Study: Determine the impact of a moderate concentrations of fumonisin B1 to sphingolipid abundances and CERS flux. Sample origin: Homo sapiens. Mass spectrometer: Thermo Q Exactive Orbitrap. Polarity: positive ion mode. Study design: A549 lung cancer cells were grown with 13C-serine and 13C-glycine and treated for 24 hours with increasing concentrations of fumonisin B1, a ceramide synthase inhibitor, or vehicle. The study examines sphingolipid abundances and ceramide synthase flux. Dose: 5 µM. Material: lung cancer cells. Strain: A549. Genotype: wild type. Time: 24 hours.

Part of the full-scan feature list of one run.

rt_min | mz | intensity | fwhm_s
17.45 | 750.697 | 3.7e5 | 10
17.45 | 915.821 | 3.6e5 | 34
17.45 | 755.653 | 1.8e5 | 12
17.46 | 907.774 | 8.9e5 | 27
17.47 | 892.834 | 1.5e5 | 24
17.48 | 953.837 | 1.1e6 | 25
17.48 | 1437.055 | 1.6e5 | 10
17.51 | 907.850 | 1.5e5 | 17
17.51 | 924.751 | 1.5e5 | 27
17.52 | 957.789 | 2.7e5 | 25
17.52 | 501.476 | 2.1e5 | 9
17.53 | 486.457 | 1.7e6 | 9
17.53 | 752.622 | 4.5e5 | 9
17.55 | 500.472 | 5.7e5 | 9
17.55 | 730.687 | 3.9e5 | 8
17.80 | 325.126 | 3.1e5 | 42
17.84 | 984.561 | 2.5e5 | 13
17.86 | 627.536 | 1.8e5 | 14
17.99 | 439.886 | 2.2e5 | 30
18.16 | 440.863 | 2.7e5 | 153
18.55 | 572.863 | 1.8e5 | 132
18.55 | 594.845 | 1.8e5 | 138
18.61 | 374.917 | 2.4e5 | 163
